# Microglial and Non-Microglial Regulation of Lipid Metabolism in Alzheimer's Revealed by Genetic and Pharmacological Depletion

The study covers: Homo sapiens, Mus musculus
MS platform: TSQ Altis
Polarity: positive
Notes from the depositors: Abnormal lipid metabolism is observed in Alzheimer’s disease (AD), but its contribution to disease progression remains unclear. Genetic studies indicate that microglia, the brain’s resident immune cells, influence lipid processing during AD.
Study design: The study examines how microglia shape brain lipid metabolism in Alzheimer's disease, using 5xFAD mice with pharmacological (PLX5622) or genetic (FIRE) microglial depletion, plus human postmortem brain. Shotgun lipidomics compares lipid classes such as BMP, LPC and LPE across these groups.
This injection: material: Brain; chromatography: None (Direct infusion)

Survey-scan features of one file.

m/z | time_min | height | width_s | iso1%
745.1 | 5.54 | 2.0e5 | 11 | -
846.2 | 5.54 | 1.8e5 | 7 | -
875.5 | 5.55 | 2.9e5 | 35 | -
915.3 | 5.55 | 2.1e5 | 5 | -
667.7 | 5.56 | 3.1e5 | 10 | -
925.1 | 5.56 | 1.9e5 | 8 | -
824.9 | 5.56 | 1.8e5 | 7 | -
924.0 | 5.56 | 1.7e5 | 7 | -
806.1 | 5.58 | 3.1e5 | 9 | -
709.0 | 5.58 | 2.5e5 | 11 | -
949.7 | 5.58 | 2.3e5 | 38 | -
875.1 | 5.58 | 2.3e5 | 10 | -
933.7 | 5.58 | 2.1e5 | 19 | -
983.3 | 5.58 | 2.1e5 | 6 | -
956.3 | 5.59 | 2.9e5 | 5 | -
961.5 | 5.59 | 2.6e5 | 22 | -
890.1 | 5.59 | 2.4e5 | 8 | 80
625.6 | 5.59 | 2.4e5 | 11 | -
662.1 | 5.59 | 2.1e5 | 10 | -
887.7 | 5.59 | 1.6e5 | 6 | -
623.8 | 5.59 | 1.6e5 | 10 | -
665.5 | 5.60 | 2.1e5 | 6 | -
979.9 | 5.62 | 1.8e5 | 6 | -
657.9 | 5.63 | 2.4e5 | 11 | -
878.7 | 5.64 | 2.8e5 | 13 | -
903.8 | 5.64 | 2.7e5 | 6 | 63
627.5 | 5.64 | 2.4e5 | 12 | -
967.0 | 5.64 | 2.3e5 | 13 | -
995.6 | 5.64 | 1.8e5 | 19 | -
908.3 | 5.64 | 1.4e5 | 6 | -
701.9 | 5.66 | 2.6e5 | 6 | -
915.1 | 5.66 | 2.2e5 | 6 | -
917.7 | 5.66 | 2.1e5 | 18 | -
707.2 | 5.66 | 2.1e5 | 8 | -
925.6 | 5.66 | 2.0e5 | 26 | -
977.5 | 5.66 | 2.0e5 | 34 | -
749.0 | 5.67 | 2.6e5 | 18 | -
909.5 | 5.67 | 2.4e5 | 12 | -
885.3 | 5.67 | 1.9e5 | 6 | -
988.3 | 5.68 | 3.3e5 | 5 | -
897.2 | 5.68 | 2.6e5 | 14 | -
870.0 | 5.68 | 2.6e5 | 18 | -
621.7 | 5.68 | 2.2e5 | 5 | -
916.8 | 5.68 | 1.8e5 | 10 | -
914.1 | 5.70 | 2.8e5 | 10 | -
638.0 | 5.70 | 2.7e5 | 10 | -
932.7 | 5.70 | 2.7e5 | 21 | -
619.8 | 5.70 | 2.1e5 | 7 | -
976.0 | 5.70 | 1.9e5 | 10 | -
887.0 | 5.70 | 1.8e5 | 5 | -
609.7 | 5.71 | 2.5e5 | 5 | -
820.1 | 5.71 | 2.5e5 | 8 | -
721.6 | 5.71 | 2.3e5 | 10 | -
882.8 | 5.71 | 2.1e5 | 10 | -
929.0 | 5.71 | 1.9e5 | 8 | -
664.7 | 5.72 | 2.8e5 | 6 | -
923.0 | 5.72 | 2.3e5 | 16 | -
898.8 | 5.72 | 2.3e5 | 11 | -
995.0 | 5.72 | 1.9e5 | 7 | -
708.9 | 5.72 | 1.9e5 | 6 | -
829.1 | 5.72 | 1.8e5 | 6 | -
912.1 | 5.72 | 1.6e5 | 11 | -
967.0 | 5.72 | 1.5e5 | 6 | -
619.5 | 5.74 | 2.9e5 | 14 | -
827.7 | 5.74 | 2.7e5 | 7 | -
605.0 | 5.74 | 2.6e5 | 6 | -
624.2 | 5.74 | 2.2e5 | 25 | -
958.2 | 5.74 | 2.0e5 | 14 | -
906.8 | 5.75 | 3.3e5 | 14 | -
613.1 | 5.75 | 3.2e5 | 7 | -
690.9 | 5.75 | 2.6e5 | 8 | -
908.5 | 5.75 | 2.5e5 | 12 | -
727.0 | 5.75 | 2.4e5 | 10 | -
962.0 | 5.75 | 2.3e5 | 22 | -
720.4 | 5.75 | 2.2e5 | 22 | -
926.7 | 5.75 | 1.8e5 | 19 | -
654.8 | 5.76 | 2.6e5 | 6 | -
665.4 | 5.76 | 2.5e5 | 22 | -
893.8 | 5.76 | 2.5e5 | 14 | -
927.4 | 5.76 | 1.8e5 | 7 | -
924.9 | 5.76 | 1.6e5 | 5 | -
888.0 | 5.76 | 1.6e5 | 11 | -
660.6 | 5.78 | 3.1e5 | 58 | -
858.1 | 5.78 | 2.1e5 | 6 | -
865.8 | 5.78 | 1.9e5 | 6 | -
971.2 | 5.78 | 1.5e5 | 7 | -
939.6 | 5.79 | 3.3e5 | 15 | -
963.0 | 5.79 | 1.9e5 | 10 | -
711.7 | 5.80 | 3.3e5 | 6 | -
614.8 | 5.80 | 2.7e5 | 9 | -
935.0 | 5.80 | 2.4e5 | 20 | -
618.7 | 5.80 | 2.3e5 | 6 | -
941.2 | 5.80 | 1.9e5 | 6 | 87
751.8 | 5.80 | 1.8e5 | 8 | -
882.0 | 5.80 | 1.7e5 | 18 | -
951.1 | 5.80 | 1.5e5 | 4 | -
602.8 | 5.82 | 2.3e5 | 6 | -
622.9 | 5.82 | 1.7e5 | 14 | -
996.6 | 5.83 | 2.2e5 | 54 | -
905.9 | 5.83 | 1.9e5 | 6 | -
864.2 | 5.83 | 1.9e5 | 11 | -
960.6 | 5.85 | 3.0e5 | 49 | -
928.9 | 5.85 | 2.3e5 | 8 | -
639.8 | 5.85 | 2.0e5 | 10 | -
873.8 | 5.86 | 2.4e5 | 12 | -
981.5 | 5.86 | 2.4e5 | 10 | -
926.8 | 5.86 | 1.8e5 | 7 | -
871.2 | 5.87 | 2.5e5 | 8 | -
720.0 | 5.87 | 2.3e5 | 9 | -
666.8 | 5.87 | 2.3e5 | 12 | -
877.0 | 5.87 | 2.0e5 | 29 | -
648.0 | 5.89 | 2.2e5 | 9 | -
719.5 | 5.90 | 2.7e5 | 14 | -
872.5 | 5.90 | 2.4e5 | 6 | -
908.0 | 5.90 | 2.2e5 | 6 | -
943.2 | 5.90 | 2.2e5 | 10 | -
720.9 | 5.90 | 2.1e5 | 10 | -
960.9 | 5.90 | 2.0e5 | 10 | -
911.1 | 5.90 | 2.0e5 | 11 | -
826.9 | 5.90 | 1.8e5 | 6 | -
985.3 | 5.90 | 1.6e5 | 7 | -
707.8 | 5.91 | 3.3e5 | 10 | -
955.6 | 5.91 | 2.8e5 | 45 | 81
690.1 | 5.91 | 2.6e5 | 6 | -
868.0 | 5.91 | 2.0e5 | 11 | -
665.0 | 5.91 | 1.9e5 | 6 | -
921.0 | 5.91 | 1.9e5 | 24 | -
980.0 | 5.91 | 1.4e5 | 10 | -
612.1 | 5.93 | 3.1e5 | 8 | -
972.7 | 5.93 | 2.5e5 | 24 | -
886.0 | 5.93 | 2.1e5 | 8 | -
659.1 | 5.93 | 1.9e5 | 7 | -
868.7 | 5.94 | 2.6e5 | 4 | -
965.2 | 5.94 | 1.7e5 | 8 | -
705.6 | 5.95 | 3.1e5 | 5 | -
959.6 | 5.95 | 2.0e5 | 15 | -
620.0 | 5.95 | 2.0e5 | 10 | -
925.8 | 5.95 | 1.7e5 | 21 | -
952.0 | 5.95 | 1.5e5 | 4 | -
863.0 | 5.97 | 1.8e5 | 6 | -
881.1 | 5.97 | 1.7e5 | 6 | -
872.8 | 5.97 | 1.6e5 | 10 | -
905.1 | 5.97 | 1.3e5 | 6 | -
957.3 | 5.98 | 3.0e5 | 6 | -
906.3 | 5.98 | 2.1e5 | 10 | 81
974.1 | 5.98 | 2.1e5 | 21 | -
934.2 | 5.98 | 2.0e5 | 10 | -
871.1 | 5.98 | 1.8e5 | 16 | -
844.0 | 5.98 | 1.7e5 | 6 | -
986.8 | 5.98 | 1.7e5 | 6 | -
988.9 | 5.98 | 1.7e5 | 14 | 95
648.9 | 5.98 | 1.6e5 | 7 | -
983.9 | 5.98 | 1.4e5 | 9 | -
977.7 | 5.99 | 3.2e5 | 23 | 80
713.0 | 5.99 | 2.7e5 | 10 | -
911.5 | 6.01 | 2.5e5 | 56 | -
624.2 | 6.01 | 2.4e5 | 45 | -
706.7 | 6.01 | 2.0e5 | 6 | -
973.2 | 6.01 | 1.9e5 | 10 | -
779.0 | 6.02 | 2.6e5 | 10 | -
933.5 | 6.02 | 2.2e5 | 47 | -
898.0 | 6.02 | 2.1e5 | 29 | -
983.1 | 6.02 | 1.3e5 | 6 | -
875.6 | 6.03 | 2.4e5 | 17 | -
919.6 | 6.05 | 2.9e5 | 22 | -
889.7 | 6.05 | 2.3e5 | 8 | -
861.5 | 6.06 | 3.4e5 | 29 | -
822.7 | 6.06 | 3.1e5 | 5 | -
688.9 | 6.06 | 2.5e5 | 7 | -
964.1 | 6.06 | 2.2e5 | 18 | -
985.7 | 6.06 | 2.0e5 | 42 | -
979.0 | 6.06 | 1.6e5 | 14 | -
893.7 | 6.07 | 2.3e5 | 11 | -
882.8 | 6.07 | 1.1e5 | 3 | -
914.0 | 6.09 | 2.4e5 | 10 | -
908.8 | 6.09 | 2.3e5 | 22 | -
749.9 | 6.09 | 2.2e5 | 6 | -
888.4 | 6.09 | 2.1e5 | 17 | -
880.2 | 6.09 | 2.1e5 | 9 | -
925.0 | 6.09 | 1.8e5 | 10 | -
997.0 | 6.09 | 1.3e5 | 9 | -
690.1 | 6.10 | 3.0e5 | 13 | -
886.2 | 6.10 | 1.9e5 | 14 | -
901.0 | 6.10 | 1.8e5 | 17 | -
887.0 | 6.11 | 2.3e5 | 8 | -
998.9 | 6.11 | 2.1e5 | 7 | -
956.3 | 6.11 | 2.1e5 | 6 | -
809.9 | 6.11 | 2.0e5 | 6 | -
626.7 | 6.11 | 1.9e5 | 14 | -
896.0 | 6.11 | 1.3e5 | 6 | -
892.2 | 6.13 | 2.8e5 | 5 | -
638.1 | 6.13 | 2.8e5 | 6 | -
665.8 | 6.13 | 2.7e5 | 13 | -
925.5 | 6.13 | 2.3e5 | 28 | -
909.6 | 6.13 | 2.1e5 | 24 | -
863.6 | 6.13 | 2.0e5 | 30 | -
995.2 | 6.13 | 1.8e5 | 17 | -
913.1 | 6.13 | 1.8e5 | 7 | -
884.6 | 6.14 | 2.5e5 | 25 | -
923.4 | 6.14 | 2.3e5 | 7 | -
888.1 | 6.14 | 2.2e5 | 13 | -
622.7 | 6.14 | 2.2e5 | 9 | -
870.0 | 6.14 | 2.0e5 | 10 | -
907.2 | 6.14 | 1.5e5 | 9 | -
980.2 | 6.14 | 1.4e5 | 6 | -
932.6 | 6.15 | 2.5e5 | 38 | -
635.2 | 6.15 | 2.2e5 | 5 | -
624.6 | 6.15 | 2.0e5 | 14 | -
993.3 | 6.15 | 1.7e5 | 37 | -
970.7 | 6.15 | 1.7e5 | 16 | -
943.0 | 6.15 | 1.3e5 | 11 | -
846.1 | 6.17 | 2.3e5 | 10 | -
894.9 | 6.17 | 1.7e5 | 5 | -
941.0 | 6.17 | 1.2e5 | 10 | -
889.4 | 6.18 | 2.7e5 | 10 | -
660.2 | 6.18 | 2.5e5 | 15 | -
903.6 | 6.18 | 2.4e5 | 30 | -
917.1 | 6.18 | 2.2e5 | 6 | -
703.8 | 6.18 | 2.0e5 | 5 | -
888.9 | 6.18 | 1.8e5 | 6 | -
968.8 | 6.18 | 1.7e5 | 10 | -
919.0 | 6.18 | 1.0e5 | 6 | -
639.1 | 6.19 | 2.5e5 | 10 | -
997.8 | 6.19 | 2.3e5 | 6 | -
619.0 | 6.19 | 2.1e5 | 7 | -
988.5 | 6.19 | 2.1e5 | 5 | -
963.2 | 6.19 | 1.9e5 | 3 | -
918.4 | 6.21 | 3.4e5 | 12 | -
831.7 | 6.21 | 2.7e5 | 5 | -
876.1 | 6.21 | 2.4e5 | 12 | -
960.3 | 6.21 | 2.4e5 | 18 | 83
859.2 | 6.21 | 2.2e5 | 9 | -
982.3 | 6.21 | 2.1e5 | 9 | 87
667.7 | 6.21 | 2.1e5 | 6 | -
991.2 | 6.21 | 1.7e5 | 11 | -
664.0 | 6.22 | 2.3e5 | 15 | -
935.9 | 6.22 | 2.3e5 | 9 | -
718.9 | 6.23 | 2.5e5 | 11 | -
939.3 | 6.23 | 2.3e5 | 26 | -
981.8 | 6.23 | 2.3e5 | 9 | -
884.9 | 6.23 | 2.0e5 | 14 | -
874.8 | 6.25 | 2.7e5 | 11 | -
880.9 | 6.25 | 1.9e5 | 9 | -
988.8 | 6.25 | 1.5e5 | 8 | -
610.1 | 6.26 | 2.8e5 | 18 | -
801.8 | 6.26 | 2.2e5 | 7 | -
889.6 | 6.26 | 1.9e5 | 5 | -
891.1 | 6.26 | 1.7e5 | 10 | 85
703.0 | 6.26 | 1.6e5 | 6 | -
825.3 | 6.27 | 3.1e5 | 12 | -
803.8 | 6.27 | 2.7e5 | 5 | -
870.5 | 6.27 | 2.7e5 | 54 | -
708.7 | 6.27 | 2.6e5 | 8 | -
929.0 | 6.27 | 1.9e5 | 13 | -
970.3 | 6.27 | 1.5e5 | 31 | -
909.8 | 6.29 | 1.8e5 | 13 | -
964.1 | 6.29 | 1.3e5 | 7 | -
949.5 | 6.30 | 3.3e5 | 14 | -
950.2 | 6.30 | 2.6e5 | 6 | -
753.8 | 6.30 | 2.5e5 | 6 | -
628.7 | 6.30 | 2.2e5 | 11 | -
955.4 | 6.30 | 2.0e5 | 21 | -
727.0 | 6.30 | 1.8e5 | 17 | -
983.6 | 6.30 | 1.8e5 | 8 | -
981.2 | 6.30 | 1.8e5 | 7 | -
918.1 | 6.30 | 1.6e5 | 5 | -
986.1 | 6.30 | 1.5e5 | 8 | -
615.6 | 6.31 | 3.5e5 | 4 | -
728.4 | 6.31 | 2.9e5 | 6 | -
732.8 | 6.31 | 2.9e5 | 6 | -
712.8 | 6.31 | 2.6e5 | 9 | -
877.1 | 6.31 | 2.0e5 | 6 | -
658.0 | 6.31 | 2.0e5 | 4 | -
976.2 | 6.31 | 1.7e5 | 17 | -
752.1 | 6.33 | 2.9e5 | 13 | -
906.3 | 6.33 | 2.2e5 | 6 | -
959.7 | 6.33 | 2.0e5 | 7 | -
902.0 | 6.33 | 1.9e5 | 8 | -
999.1 | 6.33 | 1.6e5 | 11 | -
910.9 | 6.33 | 1.6e5 | 14 | -
925.1 | 6.33 | 8.8e4 | 3 | -
720.5 | 6.34 | 2.6e5 | 26 | -
919.6 | 6.34 | 2.1e5 | 19 | -
602.8 | 6.34 | 1.9e5 | 8 | -
925.9 | 6.34 | 1.7e5 | 7 | -
966.0 | 6.35 | 2.7e5 | 6 | -
709.2 | 6.35 | 2.7e5 | 17 | -
967.3 | 6.35 | 2.2e5 | 10 | 72
940.3 | 6.37 | 2.8e5 | 9 | -
923.7 | 6.37 | 2.3e5 | 18 | -
938.3 | 6.37 | 2.2e5 | 10 | -
845.0 | 6.37 | 2.0e5 | 8 | -
667.7 | 6.37 | 1.8e5 | 6 | -
822.0 | 6.37 | 1.7e5 | 6 | -
863.0 | 6.37 | 1.4e5 | 11 | -
678.4 | 6.38 | 3.3e5 | 22 | -
689.7 | 6.38 | 3.0e5 | 7 | -
918.5 | 6.38 | 2.4e5 | 15 | -
904.2 | 6.39 | 2.3e5 | 21 | -
649.0 | 6.39 | 2.3e5 | 9 | -
780.9 | 6.39 | 2.2e5 | 10 | -
909.0 | 6.39 | 2.0e5 | 10 | -
971.0 | 6.39 | 1.6e5 | 9 | -
609.6 | 6.41 | 2.3e5 | 6 | -
914.2 | 6.41 | 2.1e5 | 10 | -
864.2 | 6.41 | 2.1e5 | 6 | -
916.8 | 6.41 | 2.1e5 | 6 | -
926.4 | 6.41 | 2.0e5 | 14 | -
865.1 | 6.41 | 2.0e5 | 7 | -
851.0 | 6.42 | 2.5e5 | 5 | -
893.9 | 6.42 | 2.2e5 | 28 | -
943.1 | 6.42 | 1.8e5 | 11 | -
899.1 | 6.42 | 1.7e5 | 8 | -
710.5 | 6.43 | 2.9e5 | 8 | -
662.0 | 6.43 | 2.7e5 | 6 | -
875.3 | 6.43 | 2.5e5 | 17 | -
983.3 | 6.43 | 2.4e5 | 8 | -
627.0 | 6.43 | 2.0e5 | 20 | -
913.1 | 6.43 | 1.3e5 | 4 | -
621.7 | 6.45 | 3.0e5 | 9 | -
611.7 | 6.45 | 2.8e5 | 14 | -
618.1 | 6.45 | 2.3e5 | 14 | -
997.5 | 6.46 | 2.2e5 | 65 | -
935.2 | 6.46 | 1.9e5 | 12 | -
622.1 | 6.46 | 1.7e5 | 14 | -
965.6 | 6.46 | 1.6e5 | 29 | -
964.0 | 6.46 | 1.5e5 | 9 | -
919.2 | 6.46 | 1.5e5 | 14 | -
708.7 | 6.47 | 2.8e5 | 4 | -
993.3 | 6.47 | 1.3e5 | 12 | -
659.2 | 6.49 | 2.5e5 | 5 | -
716.9 | 6.49 | 2.4e5 | 6 | -
917.3 | 6.49 | 1.9e5 | 6 | -
654.2 | 6.50 | 2.3e5 | 8 | -
860.1 | 6.50 | 2.3e5 | 8 | -
986.2 | 6.50 | 1.7e5 | 10 | 96
994.2 | 6.51 | 2.5e5 | 7 | 86
928.2 | 6.51 | 2.2e5 | 7 | -
926.8 | 6.53 | 2.9e5 | 21 | -
871.8 | 6.53 | 2.7e5 | 10 | -
908.0 | 6.53 | 2.4e5 | 6 | -
998.7 | 6.53 | 1.9e5 | 34 | -
959.1 | 6.53 | 1.6e5 | 6 | -
883.0 | 6.53 | 1.4e5 | 11 | -
662.8 | 6.55 | 2.6e5 | 10 | -
907.0 | 6.55 | 2.5e5 | 18 | -
896.0 | 6.55 | 1.9e5 | 5 | -
922.9 | 6.55 | 1.6e5 | 6 | -
750.8 | 6.57 | 3.1e5 | 7 | -
968.6 | 6.57 | 2.7e5 | 20 | -
879.9 | 6.57 | 2.5e5 | 8 | -
707.0 | 6.57 | 2.4e5 | 5 | -
660.2 | 6.57 | 2.2e5 | 11 | -
604.6 | 6.57 | 2.1e5 | 4 | -
610.6 | 6.57 | 1.4e5 | 5 | -
674.2 | 6.58 | 3.4e5 | 7 | -
690.1 | 6.58 | 3.4e5 | 6 | -
719.0 | 6.58 | 2.3e5 | 7 | -
733.0 | 6.58 | 2.2e5 | 6 | -
881.3 | 6.58 | 1.9e5 | 4 | -
733.8 | 6.58 | 1.9e5 | 6 | -
973.9 | 6.58 | 1.9e5 | 7 | -
915.8 | 6.58 | 1.9e5 | 9 | -
885.2 | 6.58 | 1.5e5 | 6 | -
993.0 | 6.58 | 1.3e5 | 5 | -
987.6 | 6.59 | 2.2e5 | 10 | -
995.9 | 6.59 | 1.6e5 | 8 | -
845.9 | 6.59 | 1.6e5 | 10 | -
747.8 | 6.61 | 2.5e5 | 14 | -
713.8 | 6.61 | 2.4e5 | 7 | -
647.0 | 6.61 | 2.3e5 | 6 | -
777.2 | 6.62 | 3.0e5 | 6 | -
619.8 | 6.62 | 2.8e5 | 14 | -
603.6 | 6.63 | 3.1e5 | 8 | -
704.9 | 6.63 | 2.5e5 | 12 | -
902.3 | 6.63 | 2.4e5 | 9 | -
886.8 | 6.63 | 2.4e5 | 7 | -
665.6 | 6.63 | 1.9e5 | 16 | -
939.0 | 6.63 | 1.5e5 | 6 | -
985.0 | 6.63 | 1.2e5 | 10 | -
993.1 | 6.63 | 1.1e5 | 14 | -
944.0 | 6.65 | 3.2e5 | 6 | -
634.9 | 6.65 | 2.5e5 | 10 | -
911.9 | 6.65 | 2.3e5 | 10 | -
779.0 | 6.65 | 2.2e5 | 10 | -
963.0 | 6.65 | 2.2e5 | 5 | -
982.3 | 6.65 | 2.2e5 | 8 | -
861.0 | 6.65 | 1.8e5 | 4 | -
980.3 | 6.66 | 2.1e5 | 6 | -
910.8 | 6.66 | 2.1e5 | 6 | -
883.4 | 6.66 | 2.0e5 | 10 | -
969.9 | 6.66 | 1.7e5 | 14 | -
889.7 | 6.67 | 2.4e5 | 9 | -
749.2 | 6.67 | 2.3e5 | 6 | -
937.2 | 6.67 | 2.2e5 | 9 | -
611.1 | 6.67 | 2.1e5 | 10 | -
664.0 | 6.67 | 1.9e5 | 14 | -
984.7 | 6.67 | 1.6e5 | 6 | -
615.1 | 6.69 | 2.8e5 | 8 | -
620.9 | 6.69 | 2.4e5 | 8 | -
